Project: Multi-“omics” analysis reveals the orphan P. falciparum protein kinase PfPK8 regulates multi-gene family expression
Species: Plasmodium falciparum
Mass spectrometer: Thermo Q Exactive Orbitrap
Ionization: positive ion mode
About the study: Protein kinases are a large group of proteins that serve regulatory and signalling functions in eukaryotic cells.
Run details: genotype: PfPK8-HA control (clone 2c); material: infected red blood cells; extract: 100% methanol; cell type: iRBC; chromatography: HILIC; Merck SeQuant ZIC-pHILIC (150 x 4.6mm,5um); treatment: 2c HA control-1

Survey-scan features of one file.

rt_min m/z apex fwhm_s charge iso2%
13.61 193.068 2.6e5 8 - -
13.61 308.129 1.7e5 7 - -
13.61 274.187 1.6e5 11 - -
13.63 489.267 1.3e6 11 1 -
13.63 144.982 1.1e6 60 - -
13.63 559.158 1.1e6 13 - -
13.63 596.217 7.4e5 9 1 -
13.63 303.166 5.2e5 11 - -
13.63 315.059 4.7e5 11 - -
13.63 146.980 4.2e5 62 - -
13.63 223.097 3.7e5 184 - -
13.63 247.128 3.5e5 12 - -
13.63 134.027 3.1e5 15 - -
13.63 216.159 3.1e5 43 - -
13.63 302.565 2.3e5 6 - -
13.63 112.050 2.2e5 7 - -
13.63 114.091 2.2e5 7 - -
13.63 380.167 1.8e5 10 - -
13.63 136.056 1.8e5 14 - -
13.63 316.150 1.7e5 7 - -
13.63 217.068 1.7e5 8 - -
13.63 258.181 1.7e5 33 - -
13.63 358.234 1.7e5 11 - -
13.63 237.064 1.5e5 8 - -
13.63 423.084 1.4e5 4 - -
13.63 624.165 1.4e5 4 - -
13.63 362.077 1.4e5 11 - -
13.63 561.160 1.3e5 5 - -
13.64 384.150 6.3e5 14 - -
13.64 407.111 3.4e5 15 - -
13.64 259.093 2.0e5 11 - -
13.64 413.177 2.0e5 12 - -
13.64 593.245 1.7e5 9 - -
13.64 422.106 1.6e5 11 - -
13.64 481.246 1.4e5 4 - -
13.64 247.104 1.4e5 19 - -
13.64 427.047 1.2e5 5 - -
13.64 598.418 1.2e5 8 - -
13.66 453.411 1.6e5 20 - -
13.66 385.087 1.4e5 5 - -
13.67 299.085 6.7e5 11 - -
13.67 406.131 4.0e5 12 1 -
13.67 401.176 1.4e5 11 - -
13.67 356.755 1.3e5 7 - -
13.69 495.102 1.2e5 13 - -
13.71 522.278 1.6e5 11 - -
13.72 251.164 3.4e5 14 - -
13.72 284.222 2.6e5 74 - -
13.72 331.076 2.5e5 17 - -
13.72 212.078 1.8e5 10 - -
13.72 329.244 1.6e5 17 - -
13.72 132.965 1.2e5 11 - -
13.74 219.048 1.0e6 11 - -
13.74 179.055 6.8e5 11 - -
13.74 230.066 3.3e5 11 - -
13.74 340.224 2.9e5 6 - -
13.74 235.022 2.6e5 11 - -
13.74 130.966 2.5e5 16 - -
13.74 197.066 2.3e5 10 - -
13.74 302.135 2.2e5 29 - -
13.74 100.112 2.1e5 15 - -
13.74 212.074 2.1e5 17 - -
13.74 133.050 1.8e5 10 - -
13.74 479.199 1.6e5 14 - -
13.74 88.076 1.4e5 16 - -
13.74 318.191 1.3e5 17 - -
13.75 290.172 3.2e5 15 - -
13.75 248.076 2.2e5 11 - -
13.75 566.219 2.0e5 12 - -
13.75 268.164 2.0e5 9 - -
13.75 457.270 1.5e5 10 - -
13.77 170.042 2.9e5 12 - -
13.77 544.236 1.7e5 10 - -
13.77 553.264 1.5e5 14 - -
13.79 190.071 5.3e5 12 - -
13.79 340.205 2.6e5 7 - -
13.79 255.059 2.2e5 9 - -
13.79 340.805 1.9e5 25 - -
13.79 300.085 1.7e5 20 - -
13.79 526.874 1.2e5 12 - -
13.80 205.068 3.7e5 11 - -
13.80 155.043 1.4e5 11 - -
13.82 133.061 6.0e5 13 - -
13.82 335.064 1.7e5 14 - -
13.82 364.135 1.4e5 11 - -
13.82 547.211 1.3e5 12 - -
13.83 233.077 1.3e6 12 - -
13.83 309.129 6.5e5 13 1 -
13.83 508.261 2.1e5 10 - -
13.83 273.052 1.3e5 6 - -
13.83 340.192 1.2e5 6 - -
13.85 183.086 9.7e5 15 - -
13.85 285.070 7.4e5 8 1 -
13.85 301.043 4.5e5 11 - -
13.85 148.072 2.3e5 9 - -
13.85 204.098 1.9e5 10 - -
13.85 212.068 1.4e5 8 - -
13.85 412.304 1.2e5 9 - -
13.85 163.075 1.2e5 10 - -
13.87 200.113 2.6e5 9 - -
13.87 165.076 1.8e5 9 - -
13.87 380.130 1.7e5 6 - -
13.87 395.141 1.5e5 8 - -
13.88 304.114 4.7e5 13 - -
13.88 253.085 2.2e5 10 - -
13.88 366.151 1.9e5 10 - -
13.88 351.251 1.5e5 13 - -
13.88 702.071 1.5e5 10 - -
13.88 235.634 1.5e5 8 - -
13.88 347.249 1.5e5 19 - -
13.88 150.065 1.3e5 9 - -
13.88 462.850 1.2e5 6 - -
13.90 686.098 9.1e5 9 1 -
13.90 410.141 8.6e5 8 1 45
13.90 675.106 7.7e5 6 2 -
13.90 147.065 3.1e5 16 - -
13.90 148.073 2.5e5 8 - -
13.90 1017.650 2.3e5 4 - -
13.90 926.193 2.0e5 4 - -
13.90 90.055 1.8e5 18 - -
13.90 320.093 1.5e5 10 - -
13.90 664.617 1.5e5 5 - -
13.90 513.150 1.4e5 5 - -
13.90 250.092 1.2e5 5 - -
13.92 1006.661 5.4e5 6 2 -
13.92 148.045 1.9e5 10 - -
13.92 129.055 1.9e5 12 - -
13.92 1160.199 1.7e5 9 2 -
13.93 134.045 1.1e6 10 - -
13.93 828.647 4.9e5 4 - -
13.93 245.077 4.6e5 11 - -
13.93 148.048 2.4e5 11 - -
13.93 131.053 1.5e5 12 - -
13.93 241.155 1.4e5 9 - -
13.95 995.672 1.1e6 7 2 -
13.95 166.050 4.9e5 28 - -
13.95 1150.214 4.6e5 10 - -
13.95 289.164 4.2e5 9 - -
13.95 664.210 4.1e5 11 - -
13.95 342.141 3.8e5 12 - -
13.95 829.147 2.0e5 7 - -
13.95 462.349 1.6e5 19 - -
13.96 303.068 1.3e6 14 - -
13.96 332.529 7.1e5 7 - -
13.96 966.175 2.8e5 9 - -
13.96 544.073 2.7e5 11 - -
13.96 332.627 2.2e5 8 - -
13.98 267.098 6.4e5 13 - -
13.98 570.171 4.7e5 11 - -
13.98 245.205 2.9e5 16 - -
13.99 524.058 1.4e6 11 1 -
13.99 1149.213 9.5e5 9 2 -
13.99 332.604 9.3e5 9 - -
13.99 332.496 2.8e5 7 - -
13.99 136.057 2.4e5 11 - -
13.99 97.025 2.3e5 13 - -
14.01 428.035 1.3e6 12 - -
14.01 308.149 7.9e5 14 - -
14.01 973.203 7.4e5 12 - -
14.01 97.029 4.8e5 13 - -
14.01 971.700 4.5e5 10 - -
14.01 308.022 3.8e5 12 - -
14.03 212.073 2.5e5 15 - -
14.03 166.028 1.7e5 13 - -
14.03 220.101 1.3e5 12 - -
14.03 610.152 1.2e5 9 - -
14.04 177.127 5.4e5 243 - -
14.04 245.059 3.9e5 10 - -
14.04 107.911 2.5e5 9 - -
14.06 136.062 1.1e6 11 - -
14.06 230.079 9.8e5 9 - -
14.06 338.182 7.4e5 17 - -
14.06 519.179 5.7e5 19 - -
14.06 348.256 5.2e5 7 - -
14.06 162.022 4.9e5 13 - -
14.06 456.209 4.0e5 9 - -
14.06 242.630 2.5e5 9 - -
14.06 972.702 2.5e5 9 - -
14.06 1150.713 2.0e5 11 - -
14.07 1124.742 5.1e5 9 2 -
14.07 355.658 3.9e5 8 - -
14.07 497.199 3.4e5 8 - -
14.07 697.540 3.4e5 6 - -
14.07 247.140 2.8e5 6 - -
14.07 441.344 2.8e5 17 - -
14.09 290.081 4.2e5 14 - -
14.09 250.188 2.9e5 6 - -
14.09 130.966 2.7e5 9 - -
14.09 265.180 2.4e5 16 - -
14.11 345.078 1.2e6 14 - -
14.11 233.059 1.1e6 13 - -
14.11 308.032 1.0e6 13 - -
14.11 308.159 6.6e5 13 - -
14.11 710.310 6.6e5 14 - -
14.11 308.012 3.1e5 8 - -
14.11 439.194 2.7e5 14 - -
14.11 142.032 1.5e5 16 - -
14.11 946.727 1.2e5 8 2 -
14.12 291.064 8.0e5 13 - -
14.12 349.265 5.7e5 4 - -
14.12 245.629 3.8e5 13 - -
14.12 214.119 3.5e5 13 - -
14.12 364.719 1.3e5 8 - -
14.14 231.140 4.3e5 16 - -
14.14 1100.269 2.2e5 8 - -
14.15 505.262 2.8e5 12 - -
14.17 304.114 4.9e5 8 - -
14.17 922.258 4.8e5 12 1 -
14.17 520.177 2.3e5 15 - -
14.17 789.618 1.9e5 15 - -
14.18 266.142 2.7e5 4 - -
14.18 1029.242 2.6e5 5 - -
14.18 993.178 2.4e5 18 - -
14.18 346.081 2.3e5 12 - -
14.18 213.090 1.9e5 11 - -
14.20 346.047 5.9e5 25 1 -
14.20 239.139 5.3e5 15 - -
14.20 174.087 3.1e5 5 - -
14.20 875.699 2.7e5 8 2 -
14.20 485.334 2.2e5 21 - -
14.20 133.086 1.6e5 8 - -
14.20 365.113 1.3e5 9 - -
14.22 780.203 1.2e6 9 1 13
14.22 145.050 6.3e5 15 - -
14.22 163.060 3.6e5 12 - -
14.22 276.119 3.5e5 12 - -
14.22 722.160 2.7e5 6 2 -
14.22 127.039 2.6e5 7 - -
14.22 162.076 2.0e5 12 - -
14.22 269.194 1.7e5 4 - -
14.22 264.099 1.5e5 7 - -
14.22 235.172 1.5e5 15 - -
14.23 637.156 5.4e5 13 - -
14.23 491.157 4.4e5 14 - -
14.23 958.217 1.8e5 6 - -
14.23 733.147 1.8e5 8 - -
14.23 391.146 1.5e5 4 - -
14.25 219.026 4.6e5 12 - -
14.25 85.028 1.8e5 17 - -
14.27 470.144 4.2e5 14 - -
14.27 430.193 3.5e5 12 - -
14.27 626.660 2.6e5 5 - -
14.27 780.705 1.6e5 7 - -
14.27 791.193 1.6e5 5 - -
14.28 383.116 8.5e5 9 - -
14.28 132.054 8.5e5 5 - -
14.28 345.070 4.8e5 6 - -
14.28 802.182 3.1e5 9 - -
14.28 518.293 2.9e5 9 - -
14.28 198.078 2.8e5 12 - -
14.28 300.204 2.8e5 8 - -
14.28 637.652 2.4e5 8 2 -
14.28 484.109 1.9e5 4 - -
14.28 346.069 1.6e5 8 - -
14.28 747.572 1.5e5 27 - -
14.28 709.177 1.4e5 6 - -
14.28 933.746 1.3e5 8 - -
14.30 104.071 8.1e5 30 - -
14.30 251.164 2.7e5 16 - -
14.30 184.050 2.3e5 6 - -
14.31 495.102 1.1e6 10 1 -
14.31 252.108 4.2e5 14 - -
14.31 104.107 3.8e5 18 - -
14.31 299.712 3.1e5 18 - -
14.31 235.689 3.1e5 7 2 -
14.31 312.129 2.0e5 6 - -
14.31 230.139 2.0e5 13 - -
14.31 192.138 1.9e5 6 - -
14.31 358.233 1.7e5 16 - -
14.31 787.667 1.6e5 10 - -
14.31 313.248 1.5e5 27 - -
14.31 204.123 1.5e5 5 - -
14.33 114.055 4.5e5 12 - -
14.33 300.129 4.3e5 7 - -
14.33 86.060 4.0e5 10 - -
14.33 343.153 2.4e5 7 - -
14.33 245.149 2.0e5 5 - -
14.33 226.129 1.7e5 6 - -
14.33 329.244 1.4e5 12 - -
14.33 180.100 1.2e5 9 - -
14.35 132.055 9.7e5 9 - -
14.35 132.049 2.5e5 6 - -
14.35 219.134 2.2e5 10 - -
14.35 133.063 2.1e5 7 - -
14.36 331.756 4.5e5 25 - -
14.36 343.306 2.6e5 16 - -
14.36 130.967 1.9e5 8 - -
14.36 144.065 1.8e5 12 - -
14.36 511.074 1.8e5 8 - -
14.38 279.119 5.5e5 8 - -
14.38 148.037 5.2e5 5 - -
14.38 148.015 4.6e5 14 - -
14.38 317.097 3.7e5 3 - -
14.38 167.034 2.7e5 8 - -
14.38 419.315 1.7e5 14 - -
14.38 211.144 1.7e5 7 - -
14.38 132.027 1.4e5 7 - -
14.39 412.797 4.1e5 22 - -
14.39 235.689 4.0e5 21 - -
14.39 413.790 3.0e5 13 - -
14.39 290.117 1.8e5 8 - -
14.41 186.016 4.6e5 17 - -
14.41 231.170 4.2e5 244 - -
14.41 746.568 3.2e5 15 - -
14.41 100.112 2.6e5 16 - -
14.41 814.687 2.5e5 8 - -
14.41 130.159 2.3e5 17 - -
14.41 190.107 2.0e5 6 - -
14.41 300.085 1.9e5 11 - -
14.41 526.874 1.9e5 6 - -
14.43 205.082 9.5e5 10 - -
14.43 149.058 9.4e5 13 - -
14.43 198.089 6.2e5 18 - -
14.43 340.215 5.1e5 38 - -
14.43 104.107 4.8e5 11 - -
14.43 280.092 4.3e5 12 - -
14.43 348.257 4.2e5 35 - -
14.43 356.255 3.9e5 24 - -
14.43 131.034 3.1e5 12 - -
14.43 125.000 2.3e5 13 - -
14.43 453.276 1.9e5 23 - -
14.43 351.250 1.8e5 11 - -
14.43 227.064 1.8e5 8 - -
14.43 120.078 1.5e5 10 - -
14.44 432.220 4.8e5 11 - -
14.44 763.228 3.2e5 17 - -
14.44 328.111 3.0e5 11 - -
14.46 317.082 2.9e5 12 - -
14.46 352.135 2.0e5 8 - -
14.46 152.032 1.8e5 13 - -
14.47 148.080 7.9e5 8 - -
14.47 130.060 4.5e5 12 - -
14.47 285.119 2.7e5 18 - -
14.47 228.099 2.5e5 8 - -
14.47 146.165 2.5e5 30 - -
14.47 130.036 2.4e5 7 - -
14.47 353.108 1.8e5 11 - -
14.47 88.076 1.6e5 16 - -
14.47 563.267 1.5e5 10 - -
14.49 447.026 2.9e5 13 - -
14.49 464.137 1.9e5 6 - -
14.49 816.702 1.8e5 22 - -
14.50 271.090 8.7e5 12 - -
14.50 403.193 3.2e5 10 - -
14.50 359.148 2.8e5 11 - -
14.50 302.565 1.9e5 17 - -
14.50 480.114 1.8e5 10 - -
14.52 100.076 1.2e6 36 - -
14.52 184.090 6.7e5 21 - -
14.52 148.109 6.0e5 15 - -
14.52 239.106 5.7e5 8 - -
14.52 340.303 5.5e5 18 - -
14.52 148.082 5.5e5 9 - -
14.52 287.064 3.0e5 9 - -
14.52 219.098 2.9e5 12 - -
14.52 133.074 2.9e5 8 - -
14.52 232.154 2.0e5 11 - -
14.52 248.149 2.0e5 14 - -
14.54 326.182 4.7e5 11 - -
14.54 104.107 3.5e5 5 - -
14.54 686.346 2.6e5 8 - -
14.54 201.087 1.8e5 10 - -
14.54 158.154 1.7e5 35 - -
14.54 497.207 1.5e5 8 - -
14.54 257.150 1.5e5 33 - -
14.54 318.162 1.4e5 7 - -
14.54 459.183 1.4e5 9 - -
14.54 337.136 1.4e5 9 - -
14.55 132.089 3.0e5 9 - -
14.55 198.149 2.4e5 22 - -
14.55 560.079 1.7e5 9 - -
14.55 277.730 1.6e5 18 - -
14.57 134.081 1.5e5 7 - -
14.58 190.082 4.4e5 11 - -
14.58 300.204 3.2e5 9 - -
14.58 251.164 3.0e5 16 - -
14.58 330.046 3.0e5 9 - -
14.58 100.112 2.8e5 18 - -
14.58 350.105 2.3e5 5 - -
14.58 455.117 2.2e5 6 - -
14.58 213.026 2.2e5 13 - -
14.58 310.114 2.1e5 11 - -
14.58 339.753 1.7e5 6 - -
14.58 348.757 1.6e5 9 - -
14.58 334.186 1.3e5 9 - -
14.58 132.060 1.3e5 4 - -
14.58 451.327 1.2e5 9 - -
14.60 308.065 1.1e6 9 1 -
14.60 347.192 4.7e5 11 1 -
14.60 271.104 4.1e5 11 - -
14.60 156.061 3.9e5 12 - -
14.60 342.133 3.8e5 8 - -
14.60 413.791 3.2e5 19 - -
14.60 112.051 2.9e5 12 - -
14.60 163.595 2.3e5 9 - -
14.60 212.064 2.0e5 8 - -
14.60 183.086 2.0e5 9 - -
14.60 162.076 1.7e5 9 - -
14.60 133.073 1.7e5 19 - -
14.60 186.136 1.3e5 9 - -
